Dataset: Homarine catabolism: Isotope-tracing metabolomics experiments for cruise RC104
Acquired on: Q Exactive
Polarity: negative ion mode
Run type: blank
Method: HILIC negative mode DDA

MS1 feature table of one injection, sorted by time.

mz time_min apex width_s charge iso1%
177.0408 20.33 1.2e4 34 - -
322.9182 20.33 1.2e4 7 - -
73.0156 20.33 1.2e4 12 - -
298.9029 20.33 1.1e4 11 - -
219.0882 20.33 1.1e4 14 - -
196.0623 20.33 1.1e4 7 - -
121.0281 20.35 2.5e4 13 - -
160.0618 20.35 1.9e4 45 - -
147.0301 20.35 1.7e4 30 - -
262.9115 20.35 1.6e4 20 - -
254.9124 20.35 1.6e4 60 - -
211.0664 20.35 1.5e4 11 - -
117.0445 20.35 1.3e4 31 - -
262.4133 20.35 1.2e4 16 - -
66.0084 20.37 6.1e4 14 - -
135.0300 20.37 3.5e4 12 - -
134.0711 20.37 3.3e4 64 - -
76.0026 20.37 2.6e4 34 - -
188.0568 20.37 2.5e4 56 - -
67.0288 20.37 2.1e4 10 - -
228.0883 20.37 2.0e4 16 - -
117.0908 20.37 1.6e4 15 - -
137.0538 20.37 1.6e4 38 - -
72.9918 20.37 1.6e4 10 - -
122.0710 20.37 1.6e4 50 - -
183.0668 20.37 1.5e4 42 - -
149.0345 20.37 1.5e4 10 - -
164.0647 20.37 1.5e4 14 - -
148.0615 20.37 1.3e4 25 - -
192.9754 20.37 1.1e4 13 - -
93.0444 20.37 1.1e4 6 - -
288.9577 20.39 1.5e4 42 - -
76.9967 20.39 1.5e4 27 - -
61.9979 20.41 3.6e4 14 - -
242.9214 20.41 1.8e4 20 - -
300.9235 20.41 1.3e4 33 - -
187.9299 20.41 1.2e4 34 - -
129.0545 20.41 1.2e4 5 - -
141.0658 20.43 1.5e4 23 - -
195.9465 20.43 1.3e4 14 - -
158.0349 20.43 1.1e4 28 - -
61.0208 20.48 1.2e4 19 - -
296.8970 20.49 2.0e4 7 - -
125.0708 20.49 1.9e4 62 - -
212.0262 20.52 2.0e4 21 3 53
107.0366 20.52 2.0e4 27 - -
250.9217 20.52 1.9e4 31 - -
264.9102 20.52 1.7e4 41 - -
212.1229 20.52 1.7e4 29 - -
123.0300 20.52 1.5e4 16 - -
121.0282 20.54 2.6e4 14 - -
255.9227 20.54 1.2e4 24 - -
92.9585 20.54 1.1e4 11 - -
153.0294 20.56 1.9e4 27 - -
115.0136 20.56 1.7e4 8 - -
141.0293 20.56 1.6e4 88 - -
203.0929 20.56 1.5e4 20 - -
167.0564 20.56 1.3e4 9 - -
256.2360 20.56 1.3e4 26 - -
211.7863 20.56 1.2e4 15 - -
199.9375 20.59 2.2e4 12 - -
114.9850 20.59 1.8e4 30 - -
157.0105 20.59 1.5e4 5 - -
61.1150 20.60 7.5e4 12 - -
76.9867 20.60 3.5e4 15 - -
101.0343 20.60 3.3e4 151 - -
232.9236 20.60 1.8e4 28 - -
220.9440 20.60 1.8e4 24 - -
94.0397 20.60 1.3e4 32 - -
203.9282 20.62 1.7e4 61 - -
160.9532 20.62 1.3e4 27 - -
305.8850 20.64 1.2e4 11 - -
134.9850 20.64 1.1e4 33 - -
131.0350 20.67 7.9e4 11 - -
151.0614 20.67 2.1e4 21 - -
156.0556 20.67 1.7e4 13 - -
84.0441 20.67 1.6e4 12 - -
204.0881 20.67 1.6e4 31 - -
304.8860 20.67 1.4e4 42 - -
135.0381 20.67 1.4e4 30 - -
168.0404 20.67 1.1e4 10 - -
157.0103 20.67 1.1e4 8 - -
136.9388 20.69 1.3e4 34 - -
157.0859 20.69 1.2e4 13 - -
231.9676 20.69 1.2e4 23 - -
271.9003 20.71 3.0e4 9 - -
115.0289 20.71 1.2e4 8 - -
166.9514 20.71 1.1e4 10 - -
265.9093 20.73 1.2e4 23 - -
257.9470 20.75 2.0e4 73 - -
253.9021 20.75 1.2e4 11 - -
230.9540 20.75 1.1e4 13 - -
83.0318 20.77 1.3e4 15 - -
131.9966 20.77 1.1e4 8 - -
273.9247 20.77 1.0e4 21 - -
256.8902 20.80 1.4e4 41 - -
264.9102 20.80 1.4e4 12 - -
211.9118 20.81 4.4e4 5 - -
158.0713 20.81 1.7e4 8 - -
158.0349 20.81 1.7e4 14 - -
245.9133 20.83 2.0e4 26 - -
132.0191 20.83 1.7e4 21 - -
122.9663 20.83 1.5e4 9 - -
177.0408 20.83 1.4e4 14 - -
227.0572 20.83 1.0e4 10 - -
211.2783 20.85 3.9e4 11 - -
280.9051 20.85 1.8e4 44 - -
199.0619 20.85 1.4e4 24 - -
162.0299 20.85 1.3e4 19 - -
250.9218 20.85 1.3e4 11 - -
97.0030 20.85 1.2e4 12 - -
258.9438 20.87 2.9e4 20 - -
121.0281 20.87 2.5e4 13 - -
199.9374 20.89 1.7e4 14 - -
156.9384 20.89 1.1e4 14 - -
115.0136 20.92 1.9e4 15 - -
118.0034 20.92 1.7e4 13 - -
85.0030 20.92 1.1e4 17 - -
224.9345 20.94 1.8e4 10 - -
158.0461 20.94 1.5e4 23 - -
173.9766 20.97 2.7e4 16 - -
131.9966 20.97 1.2e4 16 - -
242.4232 20.99 1.8e4 11 - -
176.0568 20.99 1.5e4 20 - -
306.8995 20.99 1.4e4 32 - -
212.1314 21.01 4.5e4 37 - -
126.0297 21.01 2.3e4 20 - -
232.9237 21.01 2.2e4 27 - -
211.7862 21.01 1.2e4 13 - -
181.0723 21.01 1.2e4 7 - -
123.7085 21.01 1.1e4 36 - -
256.8901 21.01 1.1e4 10 - -
283.6358 21.03 4.2e4 510 - -
262.4133 21.03 1.6e4 17 - -
171.1381 21.05 2.4e4 20 - -
212.0256 21.05 2.1e4 159 3 66
187.9298 21.05 1.4e4 13 - -
290.9220 21.05 1.2e4 10 - -
211.9114 21.07 3.8e4 10 - -
212.2360 21.07 3.7e4 11 - -
121.0282 21.07 3.4e4 18 - -
131.0431 21.07 2.0e4 10 - -
99.0550 21.07 1.7e4 31 - -
355.8699 21.07 1.5e4 12 - -
123.6868 21.07 1.3e4 59 - -
212.1226 21.09 2.0e4 23 - -
136.9782 21.09 1.7e4 21 - -
112.0503 21.11 2.2e4 23 - -
162.0774 21.11 1.9e4 53 - -
96.0189 21.11 1.3e4 19 - -
212.8743 21.13 5.6e4 21 - -
211.2789 21.13 4.9e4 27 - -
200.9530 21.13 1.2e4 15 - -
211.2780 21.16 5.9e4 10 - -
148.1120 21.16 5.0e4 34 - -
212.0180 21.16 4.2e4 12 - -
174.9734 21.16 3.6e4 42 - -
166.9513 21.16 1.9e4 38 - -
168.9600 21.16 1.5e4 41 - -
76.9967 21.16 1.2e4 14 - -
203.0568 21.18 1.6e4 20 - -
256.2359 21.18 1.5e4 35 - -
222.9141 21.18 1.4e4 13 - -
132.0385 21.18 1.4e4 13 - -
172.9693 21.18 1.3e4 24 - -
123.0381 21.18 1.3e4 16 - -
212.1314 21.20 4.3e4 26 - -
316.9008 21.20 1.6e4 18 - -
89.0131 21.22 3.7e4 21 - -
107.0367 21.22 2.9e4 57 - -
158.0349 21.22 2.6e4 12 - -
97.0029 21.22 2.6e4 21 - -
118.0033 21.22 2.1e4 43 - -
220.9158 21.22 2.1e4 63 - -
172.0506 21.22 1.9e4 23 - -
253.9022 21.22 1.9e4 38 - -
192.0771 21.22 1.7e4 12 - -
123.6681 21.22 1.1e4 14 - -
170.0462 21.22 1.1e4 19 - -
164.0455 21.24 7.0e4 11 - -
167.0564 21.24 2.2e4 14 - -
153.0293 21.24 2.0e4 24 - -
61.0019 21.24 2.0e4 33 - -
248.9648 21.24 2.0e4 75 - -
230.1041 21.24 1.9e4 10 - -
215.9929 21.24 1.8e4 100 - -
217.0722 21.24 1.6e4 10 - -
356.8936 21.24 1.6e4 45 - -
119.0350 21.24 1.5e4 26 - -
196.0621 21.24 1.4e4 21 - -
126.0661 21.24 1.3e4 10 - -
109.0030 21.24 1.3e4 10 - -
261.9128 21.27 2.4e4 15 - -
61.0363 21.27 2.1e4 9 - -
157.0094 21.27 1.6e4 60 - -
273.9248 21.27 1.6e4 37 - -
288.9576 21.27 1.5e4 17 - -
106.0478 21.27 1.5e4 42 - -
146.0461 21.27 1.4e4 24 - -
112.9979 21.27 1.4e4 36 - -
